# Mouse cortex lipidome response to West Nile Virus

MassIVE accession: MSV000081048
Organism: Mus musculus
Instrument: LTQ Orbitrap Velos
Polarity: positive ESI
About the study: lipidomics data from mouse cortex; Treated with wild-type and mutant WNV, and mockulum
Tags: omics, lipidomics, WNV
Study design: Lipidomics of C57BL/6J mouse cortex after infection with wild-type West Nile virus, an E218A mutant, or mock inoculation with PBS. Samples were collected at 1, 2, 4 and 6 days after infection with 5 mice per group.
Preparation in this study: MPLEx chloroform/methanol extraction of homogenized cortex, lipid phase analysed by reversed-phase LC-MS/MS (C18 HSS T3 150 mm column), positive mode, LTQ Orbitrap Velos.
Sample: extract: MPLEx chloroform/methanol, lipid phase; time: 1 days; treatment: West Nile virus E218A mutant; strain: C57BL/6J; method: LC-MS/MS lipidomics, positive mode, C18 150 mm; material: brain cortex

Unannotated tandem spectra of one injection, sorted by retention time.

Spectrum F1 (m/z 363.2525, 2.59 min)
| M/Z | int |
| :-: | :-: |
| 346.1562 | 22 |
| 345.2017 | 53 |
| 327.7295 | 13 |
| 318.9271 | 30 |
| 318.1073 | 28 |
| 303.0907 | 13 |
| 300.8574 | 44 |
| 300.1403 | 29 |
| 299.1702 | 14 |
| 265.1510 | 228 |
| 247.0943 | 999 |
| 232.9767 | 15 |
| 148.9224 | 185 |
| 99.1244 | 243 |

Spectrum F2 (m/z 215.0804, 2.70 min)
| M/Z | int |
| :-: | :-: |
| 198.0859 | 55 |
| 197.0670 | 651 |
| 183.1660 | 135 |
| 179.0735 | 83 |
| 173.0918 | 89 |
| 170.1743 | 105 |
| 158.0189 | 96 |
| 157.0311 | 33 |
| 155.1109 | 68 |
| 127.1280 | 216 |
| 118.1155 | 31 |
| 112.0520 | 35 |
| 95.0978 | 50 |
| 59.0558 | 999 |

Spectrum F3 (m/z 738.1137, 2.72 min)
| M/Z | int |
| :-: | :-: |
| 725.3065 | 43 |
| 721.5444 | 150 |
| 720.6204 | 219 |
| 719.4664 | 44 |
| 693.4308 | 82 |
| 692.7734 | 96 |
| 686.7898 | 41 |
| 675.5214 | 46 |
| 668.2181 | 80 |
| 658.3627 | 40 |
| 640.0696 | 81 |
| 594.9799 | 999 |
| 452.0918 | 43 |
| 287.1425 | 53 |

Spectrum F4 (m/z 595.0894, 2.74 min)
| M/Z | int |
| :-: | :-: |
| 586.8950 | 208 |
| 578.1832 | 357 |
| 577.2469 | 271 |
| 550.3433 | 210 |
| 549.1716 | 215 |
| 537.3084 | 67 |
| 532.2871 | 75 |
| 502.1252 | 129 |
| 497.1399 | 120 |
| 476.9476 | 147 |
| 452.1110 | 999 |
| 451.4697 | 113 |
| 449.4341 | 109 |
| 310.3585 | 77 |

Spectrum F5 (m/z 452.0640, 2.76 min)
| M/Z | int |
| :-: | :-: |
| 443.3309 | 157 |
| 435.2476 | 322 |
| 434.2151 | 999 |
| 433.2698 | 232 |
| 407.2805 | 225 |
| 396.1735 | 352 |
| 394.9094 | 220 |
| 389.1921 | 302 |
| 388.2476 | 249 |
| 371.2146 | 280 |
| 364.0953 | 115 |
| 338.9823 | 175 |
| 309.1132 | 597 |
| 307.7844 | 193 |

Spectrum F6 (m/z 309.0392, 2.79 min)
| M/Z | int |
| :-: | :-: |
| 292.1173 | 364 |
| 291.2103 | 999 |
| 281.1234 | 167 |
| 273.1263 | 152 |
| 264.0046 | 310 |
| 259.0873 | 101 |
| 251.2043 | 284 |
| 233.2467 | 142 |
| 197.1828 | 103 |
| 193.1643 | 120 |
| 175.0286 | 333 |
| 166.0631 | 412 |
| 137.0788 | 126 |
| 116.9950 | 189 |

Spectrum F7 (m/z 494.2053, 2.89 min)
| M/Z | int |
| :-: | :-: |
| 488.8942 | 48 |
| 488.0869 | 117 |
| 477.0640 | 189 |
| 475.9993 | 314 |
| 458.1830 | 83 |
| 451.2190 | 87 |
| 449.0929 | 999 |
| 432.1233 | 47 |
| 431.1535 | 129 |
| 420.2252 | 43 |
| 417.2386 | 59 |
| 413.2417 | 54 |
| 282.1555 | 54 |
| 255.2041 | 61 |

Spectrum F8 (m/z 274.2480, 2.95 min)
| M/Z | int |
| :-: | :-: |
| 257.2314 | 689 |
| 256.1213 | 630 |
| 246.1265 | 488 |
| 229.1378 | 144 |
| 228.1426 | 622 |
| 225.1198 | 172 |
| 214.1544 | 575 |
| 213.2471 | 317 |
| 212.0715 | 589 |
| 205.9703 | 253 |
| 201.1104 | 999 |
| 180.1086 | 210 |
| 154.0750 | 363 |
| 152.1393 | 205 |

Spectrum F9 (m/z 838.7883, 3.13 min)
| M/Z | int |
| :-: | :-: |
| 836.7949 | 476 |
| 834.6898 | 505 |
| 828.8240 | 455 |
| 826.7404 | 678 |
| 819.7517 | 468 |
| 816.7006 | 481 |
| 815.6259 | 800 |
| 805.0077 | 810 |
| 751.5615 | 536 |
| 653.5037 | 927 |
| 594.5010 | 347 |
| 565.5880 | 999 |
| 498.7497 | 437 |
| 311.2710 | 411 |

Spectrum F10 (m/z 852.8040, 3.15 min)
| M/Z | int |
| :-: | :-: |
| 848.7297 | 584 |
| 833.8931 | 539 |
| 826.4738 | 471 |
| 824.1700 | 289 |
| 813.5253 | 312 |
| 809.6458 | 302 |
| 799.0436 | 999 |
| 755.1636 | 284 |
| 656.9608 | 247 |
| 626.6409 | 344 |
| 579.6510 | 799 |
| 569.5527 | 309 |
| 568.3391 | 332 |
| 551.6879 | 466 |

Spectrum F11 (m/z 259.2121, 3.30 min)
| M/Z | int |
| :-: | :-: |
| 253.0104 | 478 |
| 105.1105 | 999 |
| 97.1139 | 425 |

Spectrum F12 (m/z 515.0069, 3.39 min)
| M/Z | int |
| :-: | :-: |
| 284.9727 | 14 |
| 268.9981 | 536 |
| 202.9692 | 25 |
| 186.9950 | 999 |
| 120.9653 | 12 |
| 104.9922 | 388 |

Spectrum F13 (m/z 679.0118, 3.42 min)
| M/Z | int |
| :-: | :-: |
| 661.1940 | 999 |
| 657.7051 | 233 |
| 651.9785 | 402 |
| 644.6134 | 259 |
| 635.0334 | 587 |
| 619.2664 | 336 |
| 605.2230 | 306 |
| 580.9598 | 236 |
| 515.0652 | 391 |
| 416.7882 | 329 |
| 397.2983 | 284 |
| 384.2211 | 240 |
| 376.2506 | 222 |
| 294.1469 | 192 |

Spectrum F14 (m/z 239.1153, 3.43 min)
| M/Z | int |
| :-: | :-: |
| 239.1155 | 892 |
| 198.2234 | 53 |
| 178.9293 | 59 |
| 156.8871 | 49 |
| 145.0992 | 53 |
| 144.9284 | 63 |
| 133.0857 | 999 |
| 117.9657 | 51 |
| 113.0685 | 51 |
| 104.8816 | 48 |

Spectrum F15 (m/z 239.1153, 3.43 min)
| M/Z | int |
| :-: | :-: |
| 222.1896 | 17 |
| 221.1025 | 370 |
| 209.0851 | 16 |
| 203.1169 | 69 |
| 197.1870 | 27 |
| 195.1247 | 132 |
| 193.1233 | 17 |
| 185.0560 | 18 |
| 182.8713 | 26 |
| 176.9692 | 334 |
| 169.0024 | 20 |
| 151.0284 | 68 |
| 132.9955 | 999 |
| 89.0599 | 199 |

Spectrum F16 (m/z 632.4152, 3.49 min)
| M/Z | int |
| :-: | :-: |
| 615.3419 | 59 |
| 613.8976 | 185 |
| 597.1692 | 28 |
| 569.1454 | 46 |
| 550.1025 | 31 |
| 531.3821 | 250 |
| 530.7489 | 50 |
| 475.2532 | 999 |
| 474.0560 | 38 |
| 364.9780 | 35 |
| 263.1842 | 617 |
| 207.0470 | 472 |
| 177.8385 | 29 |
| 177.1421 | 206 |

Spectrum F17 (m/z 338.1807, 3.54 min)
| M/Z | int |
| :-: | :-: |
| 321.3089 | 999 |
| 320.2011 | 330 |
| 310.1365 | 206 |
| 305.9052 | 258 |
| 303.3497 | 263 |
| 293.2751 | 372 |
| 284.1580 | 142 |
| 280.3435 | 142 |
| 279.3446 | 159 |
| 275.1033 | 311 |
| 267.2985 | 140 |
| 224.0793 | 151 |
| 198.0258 | 136 |
| 100.0500 | 146 |

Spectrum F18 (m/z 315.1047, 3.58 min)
| M/Z | int |
| :-: | :-: |
| 298.7757 | 103 |
| 297.2080 | 242 |
| 288.0557 | 52 |
| 287.3037 | 131 |
| 271.1066 | 67 |
| 269.2299 | 351 |
| 256.0866 | 73 |
| 255.1224 | 408 |
| 253.2308 | 99 |
| 241.2276 | 77 |
| 227.2169 | 63 |
| 213.2119 | 117 |
| 212.2427 | 48 |
| 187.1218 | 999 |

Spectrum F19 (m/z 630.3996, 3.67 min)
| M/Z | int |
| :-: | :-: |
| 621.0897 | 26 |
| 612.8227 | 101 |
| 611.8580 | 26 |
| 585.2797 | 999 |
| 584.0483 | 52 |
| 567.4456 | 29 |
| 529.2194 | 555 |
| 479.1607 | 23 |
| 473.2430 | 44 |
| 365.2393 | 45 |
| 263.1901 | 87 |
| 261.0891 | 322 |
| 217.0304 | 149 |
| 160.9438 | 22 |

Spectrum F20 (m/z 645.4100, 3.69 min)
| M/Z | int |
| :-: | :-: |
| 639.4395 | 164 |
| 637.4553 | 152 |
| 636.4292 | 342 |
| 634.2194 | 151 |
| 627.8736 | 336 |
| 626.9611 | 999 |
| 617.7823 | 191 |
| 600.0016 | 298 |
| 596.0623 | 350 |
| 555.0848 | 174 |
| 550.8990 | 265 |
| 535.6731 | 503 |
| 530.6832 | 894 |
| 275.1011 | 146 |

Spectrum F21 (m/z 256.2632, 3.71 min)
| M/Z | int |
| :-: | :-: |
| 239.1602 | 518 |
| 238.0747 | 999 |
| 227.0271 | 50 |
| 224.0670 | 77 |
| 220.1499 | 211 |
| 212.0758 | 62 |
| 211.1000 | 77 |
| 209.9771 | 62 |
| 207.0832 | 44 |
| 199.2547 | 64 |
| 195.8233 | 78 |
| 186.0283 | 64 |
| 182.9564 | 48 |
| 155.1580 | 51 |

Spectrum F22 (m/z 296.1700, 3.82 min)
| M/Z | int |
| :-: | :-: |
| 279.0719 | 874 |
| 278.1065 | 875 |
| 268.7440 | 119 |
| 264.2105 | 231 |
| 254.1830 | 142 |
| 251.9294 | 81 |
| 251.1614 | 511 |
| 238.2252 | 166 |
| 233.0841 | 999 |
| 197.9482 | 100 |
| 192.0716 | 114 |
| 164.0516 | 376 |
| 150.0989 | 88 |
| 142.1090 | 77 |

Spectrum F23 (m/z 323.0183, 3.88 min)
| M/Z | int |
| :-: | :-: |
| 306.2838 | 57 |
| 305.1893 | 999 |
| 291.2258 | 295 |
| 287.1736 | 53 |
| 265.2122 | 42 |
| 261.1078 | 67 |
| 259.0678 | 40 |
| 255.2000 | 47 |
| 245.2019 | 47 |
| 243.1164 | 58 |
| 211.0727 | 126 |
| 203.1236 | 54 |
| 197.1320 | 48 |
| 137.0604 | 692 |

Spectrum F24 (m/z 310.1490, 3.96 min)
| M/Z | int |
| :-: | :-: |
| 293.0898 | 999 |
| 292.1841 | 339 |
| 291.1390 | 29 |
| 278.1736 | 49 |
| 275.1706 | 272 |
| 274.2748 | 87 |
| 266.1323 | 47 |
| 265.2046 | 168 |
| 252.1058 | 29 |
| 247.1930 | 327 |
| 233.1682 | 70 |
| 217.2149 | 34 |
| 170.0706 | 22 |
| 159.1236 | 57 |

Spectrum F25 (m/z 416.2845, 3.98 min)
| M/Z | int |
| :-: | :-: |
| 407.3396 | 93 |
| 399.1905 | 193 |
| 398.0712 | 53 |
| 371.1578 | 942 |
| 353.2541 | 18 |
| 335.2237 | 19 |
| 298.1581 | 35 |
| 284.1097 | 79 |
| 255.1435 | 16 |
| 228.1333 | 20 |
| 216.7618 | 16 |
| 216.0478 | 317 |
| 201.9891 | 999 |
| 123.0333 | 55 |

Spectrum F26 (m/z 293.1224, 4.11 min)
| M/Z | int |
| :-: | :-: |
| 276.1142 | 158 |
| 275.2343 | 999 |
| 257.0896 | 91 |
| 249.1226 | 67 |
| 235.1945 | 48 |
| 233.1790 | 49 |
| 222.1510 | 64 |
| 202.2240 | 118 |
| 195.2219 | 55 |
| 194.1718 | 52 |
| 193.1544 | 391 |
| 137.0532 | 590 |
| 123.1383 | 78 |
| 101.0884 | 50 |

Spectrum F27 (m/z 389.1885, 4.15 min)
| M/Z | int |
| :-: | :-: |
| 372.2390 | 350 |
| 371.1340 | 999 |
| 370.0709 | 111 |
| 353.1163 | 293 |
| 344.1991 | 392 |
| 326.2281 | 238 |
| 325.3704 | 93 |
| 308.2848 | 209 |
| 279.1606 | 104 |
| 261.2214 | 112 |
| 259.2057 | 108 |
| 249.0553 | 127 |
| 221.0642 | 971 |
| 183.0972 | 95 |

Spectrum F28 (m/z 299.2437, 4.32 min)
| M/Z | int |
| :-: | :-: |
| 281.1878 | 895 |
| 267.1770 | 650 |
| 253.1948 | 472 |
| 240.9712 | 337 |
| 239.1759 | 383 |
| 229.1226 | 314 |
| 206.0799 | 596 |
| 177.8843 | 291 |
| 166.9571 | 999 |
| 165.9298 | 265 |
| 164.9293 | 302 |
| 161.1346 | 300 |
| 111.0440 | 289 |
| 106.0652 | 495 |

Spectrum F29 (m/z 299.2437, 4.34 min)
| M/Z | int |
| :-: | :-: |
| 282.2320 | 224 |
| 281.1646 | 583 |
| 267.2037 | 184 |
| 263.1827 | 137 |
| 256.9687 | 54 |
| 254.1844 | 79 |
| 253.1617 | 207 |
| 242.9913 | 60 |
| 241.0564 | 999 |
| 223.0856 | 53 |
| 217.1302 | 88 |
| 199.1277 | 91 |
| 155.1134 | 74 |
| 122.9847 | 115 |

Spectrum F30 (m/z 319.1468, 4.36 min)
| M/Z | int |
| :-: | :-: |
| 302.0428 | 89 |
| 301.1767 | 999 |
| 291.1219 | 44 |
| 283.2452 | 74 |
| 275.1637 | 91 |
| 274.1765 | 81 |
| 273.2284 | 52 |
| 263.2345 | 70 |
| 259.2131 | 43 |
| 247.1008 | 39 |
| 231.1429 | 43 |
| 221.2186 | 114 |
| 205.0728 | 77 |
| 170.9691 | 44 |

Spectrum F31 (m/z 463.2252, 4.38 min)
| M/Z | int |
| :-: | :-: |
| 454.3099 | 108 |
| 447.0227 | 66 |
| 446.1248 | 999 |
| 445.1339 | 785 |
| 431.3055 | 158 |
| 427.3928 | 112 |
| 418.9814 | 64 |
| 417.2853 | 67 |
| 413.9283 | 78 |
| 400.3106 | 251 |
| 365.1557 | 68 |
| 331.2251 | 147 |
| 289.2182 | 97 |
| 196.9746 | 101 |

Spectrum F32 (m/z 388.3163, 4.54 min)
| M/Z | int |
| :-: | :-: |
| 371.2650 | 617 |
| 370.0869 | 232 |
| 352.2447 | 103 |
| 350.2752 | 50 |
| 343.2083 | 276 |
| 330.2040 | 999 |
| 325.0790 | 377 |
| 312.2042 | 58 |
| 307.1285 | 78 |
| 302.8700 | 40 |
| 267.2784 | 46 |
| 221.0326 | 282 |
| 199.0595 | 56 |
| 163.1187 | 44 |

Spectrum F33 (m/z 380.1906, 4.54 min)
| M/Z | int |
| :-: | :-: |
| 362.1818 | 997 |
| 360.7029 | 121 |
| 348.2130 | 153 |
| 314.8568 | 123 |
| 259.0847 | 125 |
| 236.2790 | 116 |
| 235.0806 | 999 |
| 218.0486 | 113 |
| 159.0655 | 166 |
| 156.1771 | 103 |
| 106.8485 | 130 |
| 98.8551 | 113 |

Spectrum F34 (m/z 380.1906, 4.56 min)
| M/Z | int |
| :-: | :-: |
| 363.2090 | 261 |
| 362.2561 | 999 |
| 348.2498 | 33 |
| 345.2744 | 22 |
| 344.1010 | 55 |
| 335.3535 | 113 |
| 334.7339 | 135 |
| 322.2788 | 32 |
| 320.8706 | 29 |
| 317.1623 | 98 |
| 275.1252 | 381 |
| 267.1418 | 25 |
| 234.0374 | 21 |
| 195.0692 | 37 |

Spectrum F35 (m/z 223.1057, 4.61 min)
| M/Z | int |
| :-: | :-: |
| 207.1259 | 284 |
| 206.1173 | 47 |
| 205.1148 | 904 |
| 195.1457 | 58 |
| 187.1880 | 75 |
| 181.0404 | 49 |
| 177.1425 | 999 |
| 167.1265 | 103 |
| 162.9966 | 141 |
| 151.0515 | 60 |
| 141.0661 | 94 |
| 137.9697 | 54 |
| 131.1099 | 62 |

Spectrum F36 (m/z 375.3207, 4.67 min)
| M/Z | int |
| :-: | :-: |
| 359.0471 | 33 |
| 358.0470 | 74 |
| 357.1569 | 353 |
| 339.2219 | 56 |
| 330.0818 | 215 |
| 312.2634 | 591 |
| 307.1776 | 34 |
| 305.2311 | 33 |
| 294.2238 | 509 |
| 276.2872 | 38 |
| 270.2529 | 63 |
| 235.1552 | 47 |
| 212.1365 | 170 |
| 172.0628 | 999 |

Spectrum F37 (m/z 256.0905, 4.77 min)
| M/Z | int |
| :-: | :-: |
| 239.1935 | 282 |
| 238.0899 | 999 |
| 237.2081 | 51 |
| 228.2547 | 39 |
| 225.0730 | 195 |
| 224.1526 | 77 |
| 221.2134 | 58 |
| 220.1847 | 103 |
| 211.1084 | 75 |
| 206.9645 | 107 |
| 203.0937 | 28 |
| 196.1365 | 40 |
| 184.1543 | 67 |
| 154.0514 | 27 |

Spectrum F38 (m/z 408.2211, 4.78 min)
| M/Z | int |
| :-: | :-: |
| 371.1505 | 750 |
| 357.2867 | 860 |
| 345.9023 | 823 |
| 304.9207 | 810 |
| 269.9612 | 803 |
| 216.9984 | 841 |
| 187.2085 | 874 |
| 179.8554 | 719 |
| 131.9665 | 999 |
| 128.9533 | 990 |

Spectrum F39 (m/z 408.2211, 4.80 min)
| M/Z | int |
| :-: | :-: |
| 399.8963 | 177 |
| 391.2576 | 265 |
| 390.1246 | 999 |
| 376.2319 | 76 |
| 373.2195 | 73 |
| 366.4373 | 87 |
| 363.1639 | 671 |
| 349.9519 | 162 |
| 346.3349 | 47 |
| 345.2189 | 395 |
| 327.1528 | 101 |
| 278.1424 | 92 |
| 141.1679 | 50 |
| 113.0324 | 58 |

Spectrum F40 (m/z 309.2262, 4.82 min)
| M/Z | int |
| :-: | :-: |
| 292.1982 | 197 |
| 292.1098 | 267 |
| 291.1256 | 999 |
| 273.1157 | 194 |
| 262.0994 | 142 |
| 247.0989 | 286 |
| 233.0840 | 187 |
| 226.0624 | 559 |
| 206.0727 | 478 |
| 170.1172 | 176 |
| 164.0255 | 170 |
| 140.0257 | 244 |
| 137.0454 | 466 |
| 117.0910 | 261 |

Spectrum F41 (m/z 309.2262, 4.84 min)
| M/Z | int |
| :-: | :-: |
| 292.1543 | 337 |
| 291.1169 | 999 |
| 281.2357 | 35 |
| 279.1202 | 130 |
| 251.1750 | 191 |
| 247.2701 | 48 |
| 233.2571 | 303 |
| 225.8384 | 55 |
| 193.2019 | 241 |
| 175.0506 | 739 |
| 135.0809 | 38 |
| 117.0508 | 587 |
| 115.0609 | 37 |
| 59.0653 | 77 |

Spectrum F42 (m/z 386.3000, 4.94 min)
| M/Z | int |
| :-: | :-: |
| 377.2982 | 50 |
| 369.2036 | 262 |
| 368.1864 | 738 |
| 354.2687 | 73 |
| 351.0469 | 86 |
| 350.2581 | 633 |
| 348.1981 | 131 |
| 341.1984 | 999 |
| 328.3909 | 395 |
| 326.0298 | 125 |
| 323.2185 | 469 |
| 312.1253 | 57 |
| 305.1521 | 105 |
| 301.0422 | 119 |

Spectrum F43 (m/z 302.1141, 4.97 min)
| M/Z | int |
| :-: | :-: |
| 284.1647 | 958 |
| 276.8895 | 999 |
| 238.8988 | 689 |
| 220.8872 | 685 |
| 172.9888 | 540 |
| 159.0803 | 869 |
| 157.8182 | 609 |

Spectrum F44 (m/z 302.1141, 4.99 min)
| M/Z | int |
| :-: | :-: |
| 285.1649 | 332 |
| 284.1965 | 991 |
| 270.3003 | 169 |
| 267.1004 | 128 |
| 265.7578 | 123 |
| 258.0204 | 200 |
| 257.1585 | 999 |
| 256.0152 | 145 |
| 249.1533 | 250 |
| 230.0200 | 225 |
| 224.2164 | 103 |
| 173.9931 | 95 |
| 164.9497 | 140 |
| 107.1208 | 134 |

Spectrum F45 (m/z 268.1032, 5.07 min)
| M/Z | int |
| :-: | :-: |
| 251.0810 | 166 |
| 250.1808 | 151 |
| 236.0616 | 19 |
| 208.2076 | 37 |
| 186.1071 | 12 |
| 136.0209 | 999 |

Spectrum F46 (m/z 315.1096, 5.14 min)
| M/Z | int |
| :-: | :-: |
| 274.2143 | 214 |
| 252.0644 | 210 |
| 252.0560 | 207 |
| 194.1818 | 266 |
| 187.1117 | 999 |
| 128.9534 | 444 |
| 112.9598 | 249 |
| 93.0896 | 207 |

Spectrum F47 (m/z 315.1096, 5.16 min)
| M/Z | int |
| :-: | :-: |
| 297.2268 | 999 |
| 296.1173 | 124 |
| 279.1487 | 225 |
| 273.0550 | 125 |
| 271.0787 | 140 |
| 269.9967 | 150 |
| 269.2288 | 456 |
| 260.1550 | 223 |
| 259.1731 | 193 |
| 255.1390 | 108 |
| 252.8478 | 132 |
| 241.0935 | 430 |
| 216.0929 | 232 |
| 187.0821 | 624 |

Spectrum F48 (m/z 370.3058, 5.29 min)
| M/Z | int |
| :-: | :-: |
| 353.2935 | 674 |
| 352.2166 | 700 |
| 342.8449 | 214 |
| 338.2055 | 152 |
| 334.1660 | 126 |
| 328.0924 | 336 |
| 326.0676 | 125 |
| 325.1870 | 999 |
| 312.0853 | 140 |
| 311.2045 | 131 |
| 310.1006 | 117 |
| 307.1435 | 347 |
| 289.1741 | 283 |
| 266.9982 | 101 |

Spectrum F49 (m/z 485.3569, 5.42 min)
| M/Z | int |
| :-: | :-: |
| 468.2621 | 25 |
| 467.1935 | 134 |
| 440.4159 | 93 |
| 429.0761 | 24 |
| 425.1812 | 28 |
| 422.2770 | 32 |
| 385.9889 | 29 |
| 385.1746 | 412 |
| 352.3956 | 24 |
| 302.0830 | 387 |
| 221.1309 | 23 |
| 184.0724 | 999 |
| 128.1067 | 23 |
| 102.1361 | 25 |

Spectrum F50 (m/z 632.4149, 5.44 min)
| M/Z | int |
| :-: | :-: |
| 615.5161 | 131 |
| 614.2831 | 372 |
| 587.4811 | 981 |
| 586.6194 | 131 |
| 531.2193 | 302 |
| 493.4081 | 173 |
| 489.3034 | 140 |
| 479.2511 | 163 |
| 475.2093 | 999 |
| 474.3942 | 227 |
| 355.3777 | 192 |
| 263.1678 | 571 |
| 207.0417 | 525 |
| 177.1380 | 136 |

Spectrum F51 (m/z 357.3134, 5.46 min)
| M/Z | int |
| :-: | :-: |
| 340.1905 | 453 |
| 339.1037 | 765 |
| 325.0265 | 220 |
| 321.1750 | 126 |
| 312.2216 | 261 |
| 298.9688 | 83 |
| 297.1429 | 79 |
| 294.1962 | 999 |
| 276.3181 | 366 |
| 245.0601 | 507 |
| 227.2253 | 162 |
| 170.1022 | 61 |
| 132.9961 | 147 |
| 115.0712 | 232 |

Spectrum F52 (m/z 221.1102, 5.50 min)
| M/Z | int |
| :-: | :-: |
| 204.2080 | 428 |
| 203.1437 | 999 |
| 193.2225 | 678 |
| 189.0352 | 58 |
| 185.1027 | 130 |
| 175.9744 | 42 |
| 175.1674 | 540 |
| 165.1276 | 110 |
| 163.1776 | 103 |
| 161.1212 | 125 |
| 158.9700 | 151 |
| 145.1536 | 42 |
| 133.0402 | 67 |
| 119.0903 | 110 |

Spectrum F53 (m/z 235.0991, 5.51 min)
| M/Z | int |
| :-: | :-: |
| 218.1186 | 533 |
| 217.0716 | 999 |
| 207.1215 | 122 |
| 206.0874 | 856 |
| 204.1281 | 85 |
| 199.0497 | 94 |
| 193.0742 | 88 |
| 189.1351 | 335 |
| 177.1292 | 83 |
| 171.1328 | 240 |
| 170.1673 | 142 |
| 163.1051 | 91 |
| 151.9479 | 241 |
| 96.0456 | 140 |

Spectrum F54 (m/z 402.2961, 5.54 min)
| M/Z | int |
| :-: | :-: |
| 385.1678 | 999 |
| 366.2211 | 355 |
| 334.1860 | 170 |
| 291.9939 | 146 |
| 283.2621 | 373 |
| 276.1941 | 159 |
| 249.9400 | 145 |
| 233.0836 | 755 |
| 221.1095 | 237 |
| 205.1049 | 152 |
| 173.9576 | 146 |
| 168.1008 | 158 |
| 147.8186 | 137 |
| 106.8488 | 162 |

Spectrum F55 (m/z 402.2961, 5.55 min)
| M/Z | int |
| :-: | :-: |
| 393.3006 | 26 |
| 385.2092 | 132 |
| 384.2342 | 166 |
| 367.1478 | 36 |
| 366.2466 | 44 |
| 357.1794 | 999 |
| 355.9424 | 39 |
| 344.2313 | 58 |
| 339.1621 | 799 |
| 329.2871 | 28 |
| 321.2596 | 91 |
| 308.2459 | 51 |
| 304.1474 | 74 |
| 185.1091 | 28 |

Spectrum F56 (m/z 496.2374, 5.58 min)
| M/Z | int |
| :-: | :-: |
| 491.1811 | 141 |
| 460.2826 | 128 |
| 451.1677 | 301 |
| 421.1057 | 151 |
| 395.1046 | 186 |
| 288.1173 | 125 |
| 234.9610 | 126 |
| 184.0734 | 999 |
| 179.1477 | 147 |
| 165.2003 | 134 |
| 153.1167 | 142 |
| 138.8397 | 122 |
| 128.9536 | 306 |
| 104.1070 | 504 |

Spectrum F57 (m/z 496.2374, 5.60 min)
| M/Z | int |
| :-: | :-: |
| 487.9160 | 390 |
| 479.4634 | 269 |
| 478.4687 | 999 |
| 452.1587 | 107 |
| 451.2653 | 787 |
| 438.1480 | 81 |
| 436.0349 | 97 |
| 433.2683 | 246 |
| 422.2923 | 82 |
| 415.3189 | 78 |
| 391.2323 | 73 |
| 240.0788 | 83 |
| 224.0592 | 93 |
| 184.0608 | 101 |

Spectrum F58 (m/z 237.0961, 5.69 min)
| M/Z | int |
| :-: | :-: |
| 219.1685 | 999 |
| 217.1993 | 99 |
| 210.1281 | 86 |
| 208.0873 | 193 |
| 195.0248 | 905 |
| 191.0603 | 72 |
| 180.9865 | 159 |
| 179.1347 | 87 |
| 170.0136 | 64 |
| 154.0146 | 73 |
| 151.1173 | 63 |
| 117.0753 | 65 |
| 113.1072 | 46 |
| 109.0323 | 57 |

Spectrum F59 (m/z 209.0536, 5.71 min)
| M/Z | int |
| :-: | :-: |
| 192.0638 | 12 |
| 191.0372 | 150 |
| 181.0098 | 999 |
| 180.1333 | 76 |
| 173.1703 | 23 |
| 166.8730 | 72 |
| 165.0750 | 45 |
| 151.0925 | 11 |
| 149.0627 | 46 |
| 140.9965 | 38 |
| 126.9983 | 374 |
| 124.9776 | 21 |
| 95.0456 | 17 |

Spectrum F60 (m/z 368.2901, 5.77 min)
| M/Z | int |
| :-: | :-: |
| 350.2303 | 240 |
| 266.7945 | 103 |
| 236.0641 | 87 |
| 224.1252 | 535 |
| 194.1147 | 999 |
| 168.8508 | 96 |
| 161.0054 | 100 |
| 146.8204 | 97 |
| 141.0621 | 94 |
| 128.9534 | 253 |
| 101.0594 | 146 |
